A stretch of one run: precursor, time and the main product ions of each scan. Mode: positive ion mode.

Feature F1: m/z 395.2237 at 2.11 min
70.067:8 86.098:8 110.074:95 111.074:10 155.094:77 156.102:13 176.078:9 183.149:12 209.092:12 211.137:9 217.118:71 218.119:12 221.105:16 222.120:8 231.090:8 238.126:8 244.143:9 245.116:33 246.132:12 249.098:50 266.125:100 267.128:24 314.171:11 328.136:9 339.206:23 340.214:9 345.165:19 346.166:9

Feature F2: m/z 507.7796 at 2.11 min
70.068:10 110.073:23 155.093:16 159.090:7 183.146:8 191.084:17 195.115:8 208.115:7 217.119:100 218.129:10 223.120:11 235.121:18 237.116:7 238.133:7 244.133:7 266.126:42 295.156:7 300.146:11 314.172:47 345.170:13 346.156:19 363.176:36 364.175:9 446.209:11 473.225:13 474.211:46 476.257:10 491.235:10

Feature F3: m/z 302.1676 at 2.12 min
70.066:36 72.083:11 84.046:33 119.048:27 121.074:8 124.087:8 130.057:27 135.062:8 136.074:41 137.077:17 140.146:10 141.112:9 144.120:9 147.081:10 155.087:10 169.134:57 170.137:13 171.094:9 197.127:36 198.135:10 206.068:8 218.088:8 227.108:19 233.129:100 234.132:23 236.139:13 244.132:51 261.127:13

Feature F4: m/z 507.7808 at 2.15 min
70.067:11 110.074:17 155.093:11 191.084:11 195.113:8 198.125:6 208.111:12 209.095:8 217.120:100 218.126:11 235.121:15 237.118:15 246.126:8 249.100:11 266.128:26 296.160:6 300.147:8 314.173:67 315.177:10 328.172:9 345.169:16 346.157:19 363.177:33 446.213:7 448.262:7 473.230:14 474.215:22 491.234:8

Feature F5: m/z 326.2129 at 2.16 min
70.065:14 72.082:5 110.079:3 116.070:9 127.087:3 129.099:4 135.091:4 146.027:6 169.137:6 172.046:10 180.111:6 181.104:5 183.148:19 184.154:5 190.036:17 197.136:4 198.125:5 208.113:15 209.094:6 213.127:10 215.139:38 218.116:4 229.156:100 230.160:8 276.169:9 304.183:5 311.127:4 321.194:6

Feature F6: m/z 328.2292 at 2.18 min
70.068:8 72.080:6 86.097:7 169.138:7 181.098:4 183.154:18 209.113:3 213.124:9 215.141:25 229.157:100 230.160:5 276.175:5

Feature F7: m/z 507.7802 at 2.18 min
71.063:8 86.098:11 116.077:9 155.091:12 191.083:15 198.122:10 199.115:14 209.097:17 213.125:17 217.121:100 218.123:20 227.107:10 235.122:15 237.121:16 264.130:8 266.131:23 279.145:12 314.180:43 319.167:8 328.154:10 345.170:13 346.148:16 363.185:22 364.183:11 388.141:8 473.230:23 474.214:18 475.199:9

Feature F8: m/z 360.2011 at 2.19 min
84.076:6 86.098:23 88.037:6 104.051:10 120.087:6 121.039:5 132.101:6 138.056:5 139.049:8 156.086:6 164.073:6 166.063:5 181.063:19 201.119:8 202.126:6 211.107:5 212.120:9 217.131:6 218.766:9 225.109:5 229.156:100 230.156:13 247.132:12 248.121:11 263.144:7 275.042:5 294.848:5 299.121:7

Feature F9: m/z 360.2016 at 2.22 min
70.066:11 71.069:5 81.075:7 84.040:6 86.098:10 87.100:5 124.080:6 130.068:10 155.087:5 166.063:7 180.037:5 181.099:16 184.114:10 188.070:5 194.092:5 196.112:6 200.787:8 201.122:15 205.100:7 229.157:100 230.160:13 239.071:5 242.156:5 247.115:22 267.171:5 275.095:7 315.104:6 341.111:5

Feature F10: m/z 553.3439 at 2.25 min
147.079:12 183.152:8 211.148:21 227.106:4 244.134:100 245.136:7 310.216:4

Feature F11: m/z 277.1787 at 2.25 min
68.044:5 70.067:51 72.080:11 84.046:30 86.097:52 98.061:22 101.079:7 112.040:6 115.091:7 126.056:7 130.053:15 137.072:9 147.077:27 165.139:10 169.136:58 170.140:8 181.136:6 183.151:100 184.152:8 197.129:15 198.135:8 211.146:66 212.153:5 213.146:6 227.102:29 228.167:11 244.133:29 264.207:13

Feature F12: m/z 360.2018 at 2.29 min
70.067:6 104.053:8 120.081:6 153.101:4 181.101:10 201.112:9 217.136:9 229.158:100 230.162:13 247.118:4 263.144:8 312.197:4

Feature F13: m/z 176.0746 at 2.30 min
103.061:4 116.053:5 117.056:4 120.046:17 130.068:30 131.074:3 144.051:6 158.061:16 159.071:100 160.073:11 161.055:4 174.091:9 176.074:13

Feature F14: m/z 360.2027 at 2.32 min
70.066:10 104.055:10 181.100:6 183.151:5 201.110:5 229.158:100 230.161:11

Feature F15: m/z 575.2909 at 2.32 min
70.067:5 120.084:18 126.058:4 127.088:5 175.096:4 195.112:7 198.125:13 216.103:7 217.134:63 218.141:6 226.121:24 227.118:5 234.112:17 245.130:58 246.133:8 247.129:5 314.141:7 323.174:8 331.163:52 332.163:9 342.186:7 343.189:4 410.207:4 428.214:100 429.220:18 430.218:4 442.248:4 470.240:7

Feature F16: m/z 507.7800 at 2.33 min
110.070:14 155.099:18 163.089:21 181.099:27 191.084:30 211.130:12 213.124:12 217.120:100 223.095:14 223.111:12 237.121:28 240.127:14 249.101:16 263.137:20 266.128:37 295.157:15 300.154:12 312.196:21 314.169:41 328.161:16 339.205:18 345.176:28 346.151:30 363.185:36 443.228:19 474.215:12 491.240:13 494.804:15

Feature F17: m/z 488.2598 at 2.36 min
70.067:10 98.062:3 120.082:24 126.055:5 136.080:7 147.077:13 195.114:4 211.146:6 217.136:63 218.143:9 227.102:10 233.133:4 244.131:75 245.132:31 246.126:6 261.131:4 279.137:4 341.185:100 342.184:16

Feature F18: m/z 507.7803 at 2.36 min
110.073:36 155.092:25 165.103:17 181.101:36 183.150:26 191.084:16 208.111:24 211.141:20 217.121:100 218.128:28 223.122:33 226.118:21 227.125:19 228.122:19 235.119:44 237.117:28 248.114:25 249.098:20 255.130:16 266.126:29 314.170:73 315.174:17 328.165:36 345.172:21 346.150:22 363.180:55 474.213:33 476.260:31

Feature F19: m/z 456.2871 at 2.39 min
70.065:8 84.043:6 86.098:7 98.061:6 101.072:11 115.090:6 132.102:18 153.105:10 169.135:39 197.130:43 198.125:36 211.148:14 226.122:100 227.118:8 229.158:6 242.151:70 243.142:58 244.138:24 245.132:15 260.163:68 263.144:29 307.174:8 325.188:8 340.188:46 343.198:7 357.216:89 358.221:16 360.192:19

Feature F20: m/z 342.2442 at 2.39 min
70.067:10 71.069:3 86.099:7 183.150:9 211.147:5 229.157:100 230.162:11

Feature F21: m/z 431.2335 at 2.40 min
70.064:12 103.059:7 116.073:13 120.084:43 126.062:7 141.104:39 148.119:9 155.080:8 169.097:100 170.098:16 171.114:7 200.114:14 217.138:92 218.131:7 244.170:34 245.132:28 246.130:15 254.124:8 263.138:34 264.144:12 269.144:20 270.126:12 299.143:8 316.165:12 323.659:7 360.198:13 361.198:7 391.237:11

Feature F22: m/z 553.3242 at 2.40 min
86.099:9 167.085:13 183.152:13 184.111:8 195.078:10 197.123:9 211.148:27 212.106:44 213.093:12 220.145:5 227.176:13 229.156:100 230.116:71 231.123:6 244.131:8 246.190:5 267.137:6 290.160:5 308.166:9 309.151:12 325.191:20 326.191:9 329.186:5 343.199:10 440.252:20 441.252:5 488.276:7 536.318:9

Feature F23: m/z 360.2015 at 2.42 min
70.067:38 86.096:12 93.071:5 102.052:5 104.055:10 112.081:5 120.086:8 125.076:16 141.106:16 148.072:6 181.098:16 187.119:5 189.077:7 189.147:6 201.111:12 213.125:19 215.142:15 217.131:15 229.157:100 230.158:13 231.153:5 234.120:7 260.144:6 263.141:8 276.111:7 278.148:6 283.060:5 293.154:6

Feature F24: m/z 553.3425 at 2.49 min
70.067:5 86.097:4 167.084:10 183.152:13 184.111:8 195.079:7 211.147:17 212.106:55 229.158:100 230.161:12 239.142:8 264.137:3 267.138:8 307.180:4 308.164:8 309.151:21 325.191:23 326.181:8 343.200:12 422.241:4 423.228:4 440.253:21 441.256:6 553.337:13

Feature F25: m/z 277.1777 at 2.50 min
70.066:55 86.098:56 123.046:12 125.071:34 130.065:13 139.091:14 151.087:23 152.077:12 167.084:81 168.084:17 183.061:13 183.153:43 184.116:47 192.078:21 193.136:23 195.080:58 196.072:15 210.163:18 211.141:41 212.105:100 213.119:21 214.129:13 229.159:39 230.120:16 239.145:36 248.144:18 263.142:29 264.142:21

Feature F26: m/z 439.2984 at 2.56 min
70.066:9 86.097:11 98.061:4 126.057:5 183.152:44 184.156:5 195.115:5 211.147:41 212.150:5 229.158:100 230.160:14 326.211:93 327.213:13

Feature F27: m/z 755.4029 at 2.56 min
86.096:4 167.081:8 184.110:12 195.079:5 203.070:5 212.106:96 213.108:9 229.158:94 230.159:15 264.138:4 309.148:12 316.156:11 326.176:3 343.203:7 355.166:3 413.204:6 423.226:7 440.253:100 441.254:19 482.228:4 510.224:5 527.249:7 553.341:3

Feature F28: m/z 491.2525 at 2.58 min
70.063:28 86.886:10 114.885:11 116.070:11 120.084:34 137.085:17 148.049:10 169.141:11 183.118:14 193.139:10 199.109:90 200.111:30 217.131:31 227.105:100 229.119:75 232.087:10 233.131:13 245.131:94 247.129:25 284.176:12 313.138:10 326.171:18 344.184:81 345.183:27 364.064:11 376.188:16 388.053:11 397.185:10

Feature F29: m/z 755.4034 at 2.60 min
86.097:5 167.084:9 184.111:17 195.080:4 203.068:6 212.105:85 213.110:7 229.157:100 230.159:13 309.147:7 316.154:8 325.190:5 343.197:9 413.207:4 414.176:3 423.226:5 440.251:73 441.256:18 482.222:4 527.247:7 553.340:3

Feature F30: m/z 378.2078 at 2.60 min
70.066:32 84.050:7 86.097:36 87.053:6 120.085:9 125.076:9 131.079:8 157.063:11 167.086:21 175.069:24 176.073:7 183.152:12 184.110:26 185.110:8 195.082:10 201.128:15 203.072:21 212.106:32 229.156:100 230.162:7 248.118:7 263.137:16 264.134:8 269.050:8 281.139:7 309.152:22 310.108:7 316.148:7

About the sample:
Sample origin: Pseudomonas aeruginosa
Acquired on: microTOF LC
Strain: PA14
Extract: ethyl acetate/methanol
Genotype: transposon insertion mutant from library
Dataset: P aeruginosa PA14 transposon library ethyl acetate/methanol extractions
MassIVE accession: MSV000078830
